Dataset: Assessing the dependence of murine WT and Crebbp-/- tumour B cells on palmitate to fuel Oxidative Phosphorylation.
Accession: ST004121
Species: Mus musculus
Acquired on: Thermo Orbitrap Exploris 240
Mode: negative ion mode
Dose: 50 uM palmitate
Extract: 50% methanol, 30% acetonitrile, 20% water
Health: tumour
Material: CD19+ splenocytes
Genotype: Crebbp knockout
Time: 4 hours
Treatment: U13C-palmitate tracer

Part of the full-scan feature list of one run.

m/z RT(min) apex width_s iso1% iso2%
166.050 4.20 6.5e4 16 - -
130.042 4.21 3.2e5 7 - -
203.155 4.23 3.7e4 11 - -
140.986 4.26 5.7e4 12 - -
156.013 4.27 5.9e4 11 - -
302.001 4.29 4.5e5 14 9 14
317.079 4.29 1.2e5 13 - -
132.049 4.29 1.1e5 13 - -
157.017 4.29 5.5e4 14 - -
150.017 4.29 4.1e4 14 - -
158.020 4.29 4.0e4 11 - -
379.978 4.29 3.7e4 11 - -
339.123 4.30 3.0e5 15 19 14
131.045 4.30 1.4e5 15 - -
217.083 4.30 1.3e5 14 - -
155.010 4.30 1.2e5 14 - -
550.211 4.30 7.0e4 11 - -
99.028 4.30 4.3e4 221 - -
172.000 4.32 4.0e4 27 - -
116.929 4.33 5.9e5 4 - -
272.883 4.33 2.0e5 4 - -
195.906 4.33 1.2e5 4 - -
133.052 4.33 6.0e4 15 - -
165.058 4.35 1.2e5 11 - -
304.053 4.35 3.7e4 11 - -
131.091 4.38 7.7e4 14 - -
214.083 4.44 3.7e4 9 - -
106.041 4.46 1.3e5 8 - -
166.062 4.46 3.7e4 23 - -
91.030 4.46 3.7e4 40 - -
123.056 4.46 3.7e4 35 - -
165.058 4.47 1.1e5 11 - -
311.223 4.47 3.7e4 175 - -
624.284 4.52 6.0e4 16 - -
270.102 4.54 2.0e5 15 10 -
235.121 4.54 4.6e4 101 - -
185.112 4.54 4.6e4 117 - -
272.108 4.55 7.3e4 15 - -
262.145 4.57 3.6e4 142 - -
126.020 4.60 4.2e4 98 - -
226.003 4.61 3.6e4 13 - -
79.957 4.64 1.1e5 82 - -
283.133 4.66 7.5e4 16 - -
124.991 4.67 3.3e5 12 - -
178.072 4.67 1.9e5 16 - -
538.247 4.67 9.8e4 17 - -
116.072 4.69 1.9e5 19 - -
146.046 4.69 7.2e4 17 - -
189.079 4.69 4.9e4 12 - -
187.072 4.71 7.2e4 16 - -
444.166 4.71 4.1e4 15 - -
389.097 4.71 3.7e4 15 - -
233.078 4.72 3.9e5 13 11 -
359.076 4.72 4.9e4 10 - -
201.113 4.72 3.8e4 216 - -
403.183 4.74 8.0e4 14 - -
269.055 4.74 6.1e4 15 - -
296.074 4.75 2.9e5 13 10 -
143.046 4.75 1.7e5 12 - -
165.021 4.75 3.8e4 7 - -
176.010 4.77 7.9e4 108 - -
373.092 4.77 6.3e4 13 - -
304.053 4.78 4.1e4 16 - -
189.040 4.80 4.1e5 15 10 -
267.074 4.80 8.6e4 11 - -
166.050 4.80 7.5e4 18 - -
209.024 4.80 4.5e4 15 - -
193.051 4.86 3.6e4 89 - -
165.058 4.89 1.2e5 27 - -
283.192 4.89 3.9e4 213 - -
298.914 4.94 6.6e4 121 - -
224.028 4.94 4.6e4 161 - -
148.044 4.96 3.7e5 12 - -
344.978 4.96 4.0e4 92 - -
322.009 4.97 1.9e5 14 - -
359.131 4.99 6.3e4 14 - -
350.095 4.99 6.0e4 227 - -
392.031 5.00 7.0e4 126 - -
105.989 5.00 5.0e4 109 - -
272.883 5.03 3.4e5 4 - -
195.906 5.03 2.3e5 4 - -
470.009 5.05 1.4e5 122 - -
410.042 5.06 1.0e5 195 - -
185.022 5.06 4.6e4 16 - -
165.058 5.08 1.1e5 7 - -
411.090 5.08 6.2e4 62 - -
469.012 5.08 4.0e4 122 - -
491.991 5.10 6.3e4 86 - -
300.026 5.17 4.9e4 197 - -
203.067 5.17 4.6e4 20 - -
122.968 5.17 3.9e4 122 - -
106.041 5.20 1.5e5 7 - -
377.048 5.20 6.1e4 12 - -
415.174 5.20 5.0e4 16 - -
165.058 5.22 1.1e5 11 - -
392.126 5.22 5.1e4 12 - -
166.059 5.23 7.2e4 119 - -
225.065 5.23 6.9e4 12 - -
414.170 5.25 2.6e5 11 - -
625.258 5.25 9.0e4 10 - -
137.036 5.25 6.0e4 22 - -
275.935 5.25 4.2e4 160 - -
211.010 5.27 4.7e4 224 - -
312.972 5.31 5.2e4 90 - -
116.929 5.37 6.7e5 7 - -
272.883 5.37 1.8e5 7 - -
195.906 5.37 1.2e5 7 - -
290.029 5.37 7.9e4 87 - -
86.000 5.37 4.8e4 134 - -
504.191 5.37 3.9e4 109 - -
165.058 5.39 1.1e5 9 - -
151.026 5.39 8.6e4 11 - -
372.971 5.39 7.5e4 90 - -
610.212 5.41 4.1e4 74 - -
242.078 5.42 1.3e5 10 - -
380.186 5.42 7.4e4 114 - -
633.260 5.42 6.7e4 87 - -
79.957 5.44 1.1e5 10 - -
603.119 5.44 6.5e4 89 - -
681.097 5.44 3.9e4 87 - -
98.025 5.45 6.3e5 21 - -
422.172 5.45 3.9e4 131 - -
430.993 5.53 5.0e4 232 - -
175.063 5.55 6.8e4 15 - -
358.142 5.55 4.3e4 102 - -
173.057 5.56 1.2e5 15 - -
378.146 5.56 1.2e5 212 - -
165.058 5.56 1.0e5 7 - -
79.957 5.58 1.1e5 47 - -
243.062 5.58 7.9e4 8 - -
843.344 5.59 5.6e4 58 - -
654.239 5.64 5.7e4 81 - -
399.124 5.65 7.6e4 88 - -
312.011 5.65 6.4e4 82 - -
125.036 5.67 7.0e4 17 - -
106.041 5.69 1.5e5 8 - -
371.077 5.69 6.2e4 8 - -
357.094 5.69 3.8e4 51 - -
166.051 5.70 6.9e4 43 - -
143.046 5.72 3.9e5 11 6 -
373.092 5.72 2.3e5 10 17 -
403.183 5.72 1.8e5 11 19 -
255.060 5.72 5.9e4 10 - -
425.105 5.72 4.7e4 10 - -
269.055 5.73 9.6e4 10 - -
444.166 5.75 7.4e4 11 - -
327.109 5.75 4.2e4 70 - -
116.072 5.76 2.9e5 13 - -
358.207 5.76 4.1e4 9 - -
206.047 5.78 5.4e5 127 7 -
123.116 5.78 1.1e5 11 - -
405.082 5.78 4.7e4 12 - -
282.098 5.78 4.2e4 75 - -
208.935 5.78 3.9e4 54 - -
355.098 5.79 3.7e5 91 - -
343.063 5.81 2.2e5 93 - -
165.058 5.81 1.2e5 14 - -
527.133 5.81 6.4e4 81 - -
395.090 5.81 6.0e4 83 - -
172.000 5.81 4.1e4 98 - -
254.015 5.83 1.7e5 41 - -
154.947 5.83 1.6e5 73 - -
335.210 5.83 6.6e4 13 - -
174.955 5.83 6.5e4 77 - -
313.931 5.83 4.0e4 80 - -
250.037 5.84 2.0e5 122 - -
298.087 5.84 1.1e5 12 - -
166.050 5.84 8.3e4 67 - -
164.035 5.84 5.4e4 112 - -
153.072 5.84 3.8e4 65 - -
313.004 5.86 1.3e5 10 - -
315.002 5.86 1.3e5 11 - -
235.954 5.86 9.1e4 82 - -
379.138 5.86 8.9e4 126 - -
191.035 5.87 4.6e4 117 - -
443.150 5.90 3.8e4 83 - -
272.019 5.92 1.1e5 87 - -
330.861 5.92 7.2e4 13 - -
200.023 5.92 6.8e4 12 - -
254.882 5.93 3.7e5 13 - -
302.683 5.93 5.6e4 8 - -
166.061 5.93 3.7e4 18 - -
292.005 5.95 1.4e5 12 - -
304.680 5.95 9.1e4 7 - -
332.859 5.95 7.2e4 14 - -
252.935 5.95 5.0e4 15 - -
252.884 5.96 3.5e5 13 - -
142.917 5.96 2.1e5 13 - -
463.127 5.96 8.8e4 14 - -
306.678 5.96 6.9e4 8 - -
271.960 5.96 3.7e4 11 - -
270.946 5.98 4.0e5 14 9 104
140.919 5.98 2.1e5 12 - -
461.129 5.98 9.5e4 13 - -
222.765 5.98 4.6e4 14 - -
269.961 5.98 4.5e4 13 - -
253.884 5.98 4.4e4 10 - -
230.987 5.98 3.7e4 7 - -
290.007 5.99 1.5e5 14 - -
151.061 5.99 1.4e5 11 - -
